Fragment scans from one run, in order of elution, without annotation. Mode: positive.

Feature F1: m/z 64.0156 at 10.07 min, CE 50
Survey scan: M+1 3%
strong (>30%): 53.4602 42.1762 40.5003 44.8643

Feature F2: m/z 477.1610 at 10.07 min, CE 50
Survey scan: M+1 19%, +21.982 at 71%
strong (>30%): 274.7578 54.7906 61.9503 328.7536

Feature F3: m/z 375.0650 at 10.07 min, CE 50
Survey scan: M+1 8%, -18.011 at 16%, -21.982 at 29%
strong (>30%): 207.0144 50.9258 169.4510 169.1827 283.4773 54.8854 53.2486

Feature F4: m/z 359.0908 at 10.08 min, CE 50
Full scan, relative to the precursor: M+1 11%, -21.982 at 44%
strong (>30%): 191.0409
medium (5-30%): 181.4730 106.5743 72.4906 89.3228 134.0283

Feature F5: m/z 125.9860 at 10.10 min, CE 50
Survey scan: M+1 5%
strong (>30%): 108.0446 60.9504

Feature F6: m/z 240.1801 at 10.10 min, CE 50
strong (>30%): 103.0847 55.9433

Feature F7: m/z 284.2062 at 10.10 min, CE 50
strong (>30%): 52.9666 126.1357 100.9234 189.1668

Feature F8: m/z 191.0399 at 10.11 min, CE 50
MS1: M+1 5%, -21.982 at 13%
strong (>30%): 191.0405
medium (5-30%): 105.9630 139.3981 45.7204 76.1428 45.7951 49.7945

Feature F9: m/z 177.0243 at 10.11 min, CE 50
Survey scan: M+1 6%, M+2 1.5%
strong (>30%): 177.0239 159.9974 49.0287 112.9969

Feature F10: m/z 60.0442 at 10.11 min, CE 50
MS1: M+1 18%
strong (>30%): 60.0443 43.0178
weak (<5%): 42.0337 49.8413

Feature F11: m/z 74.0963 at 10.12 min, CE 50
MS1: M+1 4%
strong (>30%): 74.0964
medium (5-30%): 46.0651

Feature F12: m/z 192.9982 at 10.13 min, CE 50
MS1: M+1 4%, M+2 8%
strong (>30%): 61.9791 44.8265 60.0414 65.4998 67.1801

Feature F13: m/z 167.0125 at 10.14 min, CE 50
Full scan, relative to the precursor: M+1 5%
strong (>30%): 84.9597
medium (5-30%): 108.9478 110.1710 85.2992 102.4275 51.4124

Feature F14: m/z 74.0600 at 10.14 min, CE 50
strong (>30%): 46.0650
weak (<5%): 74.0600

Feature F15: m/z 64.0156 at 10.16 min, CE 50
strong (>30%): 61.2454 61.4482

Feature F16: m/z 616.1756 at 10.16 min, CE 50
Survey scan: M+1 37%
strong (>30%): 616.1750 557.1620 498.1472 497.1426
medium (5-30%): 483.1298 586.3684 79.9746 263.1630

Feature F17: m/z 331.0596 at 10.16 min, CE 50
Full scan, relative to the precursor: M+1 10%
strong (>30%): 177.0245
medium (5-30%): 159.9982 268.3357 98.9844 217.8524 81.8745 146.1575

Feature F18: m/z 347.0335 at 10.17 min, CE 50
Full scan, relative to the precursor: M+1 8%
strong (>30%): 192.9989 106.1662 54.4423 80.3544 113.7261 71.1300

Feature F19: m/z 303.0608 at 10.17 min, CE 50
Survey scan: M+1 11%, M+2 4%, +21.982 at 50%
strong (>30%): 145.0287 109.9912 189.0185 212.0346 128.0011

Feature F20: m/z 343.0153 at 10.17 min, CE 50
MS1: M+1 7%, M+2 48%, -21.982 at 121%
strong (>30%): 282.0016 301.1717 259.8384 53.0117 63.0412

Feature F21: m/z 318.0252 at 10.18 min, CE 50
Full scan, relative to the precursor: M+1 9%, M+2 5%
strong (>30%): 228.0298 159.9933 132.3530 164.3835 102.0876 171.6911 54.2576 121.3179 65.6905 56.2291 53.0886

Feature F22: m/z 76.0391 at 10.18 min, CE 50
strong (>30%): 76.0396

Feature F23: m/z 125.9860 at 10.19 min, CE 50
strong (>30%): 108.0445 54.5425 51.4252 80.1451 40.1832

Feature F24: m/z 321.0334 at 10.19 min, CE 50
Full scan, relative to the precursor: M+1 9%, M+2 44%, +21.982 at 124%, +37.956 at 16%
strong (>30%): 144.9909 100.3632 163.0005 157.9073 53.3566 80.2070

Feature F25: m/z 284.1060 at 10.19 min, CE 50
strong (>30%): 284.1065 125.0001 86.0966 101.0411

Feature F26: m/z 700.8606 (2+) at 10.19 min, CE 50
strong (>30%): 984.1388 582.1434 1282.6385 157.2002 232.1231

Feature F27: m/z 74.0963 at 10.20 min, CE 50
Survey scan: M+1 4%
strong (>30%): 74.0963
medium (5-30%): 46.0650

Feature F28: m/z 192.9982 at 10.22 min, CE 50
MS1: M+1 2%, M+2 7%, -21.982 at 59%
strong (>30%): 126.8940 138.6684 94.6483 59.6851 129.2748 54.5131 43.6246 186.3526 71.3550 74.3543 57.8621 76.8363

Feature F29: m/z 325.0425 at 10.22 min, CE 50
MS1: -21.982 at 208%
strong (>30%): 325.0431 127.9835 85.1133 68.9972 53.0644 205.9489 70.0658

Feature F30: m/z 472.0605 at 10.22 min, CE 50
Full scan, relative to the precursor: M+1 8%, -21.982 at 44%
strong (>30%): 341.0171 61.4776 176.0076 64.1314 62.0855 172.2675 175.2668

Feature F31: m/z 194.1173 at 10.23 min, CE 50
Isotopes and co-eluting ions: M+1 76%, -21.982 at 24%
strong (>30%): 135.0440 194.1170
medium (5-30%): 58.0651 107.0490

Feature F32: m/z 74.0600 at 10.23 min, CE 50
strong (>30%): 46.0650
medium (5-30%): 74.0599

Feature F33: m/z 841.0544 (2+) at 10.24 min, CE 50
strong (>30%): 1213.3057 272.8952 223.5470 471.3443

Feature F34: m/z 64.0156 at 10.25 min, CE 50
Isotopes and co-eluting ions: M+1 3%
strong (>30%): 41.7527

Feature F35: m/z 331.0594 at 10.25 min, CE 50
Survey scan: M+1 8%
strong (>30%): 177.0238
medium (5-30%): 159.9985 327.7058 61.8941

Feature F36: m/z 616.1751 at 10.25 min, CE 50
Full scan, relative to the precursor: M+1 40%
strong (>30%): 616.1785 498.1485 557.1622 497.1458
medium (5-30%): 483.1267 156.8764 414.0331 107.9358 106.0101

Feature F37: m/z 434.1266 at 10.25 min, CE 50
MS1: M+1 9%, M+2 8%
strong (>30%): 221.0190 377.7107 397.9916 63.0370

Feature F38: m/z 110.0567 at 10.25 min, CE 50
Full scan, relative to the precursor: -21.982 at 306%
strong (>30%): 63.0481 110.0595
medium (5-30%): 76.5966 52.8267 45.6804 57.3091 49.9522

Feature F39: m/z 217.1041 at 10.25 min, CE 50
strong (>30%): 217.1031 55.8262 100.5648 84.3067 92.7788

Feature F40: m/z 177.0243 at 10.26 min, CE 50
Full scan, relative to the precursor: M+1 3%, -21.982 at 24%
strong (>30%): 177.0247 159.9982
medium (5-30%): 62.9816 49.6351 115.5288 104.5080 75.1358

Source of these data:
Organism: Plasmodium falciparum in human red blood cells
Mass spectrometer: Thermo Orbitrap Exploris 240
Material: red blood cells
Strain: PfD7-GFP
Time: 12 h
Treatment: vehicle (DMSO)
Health: infected
Sample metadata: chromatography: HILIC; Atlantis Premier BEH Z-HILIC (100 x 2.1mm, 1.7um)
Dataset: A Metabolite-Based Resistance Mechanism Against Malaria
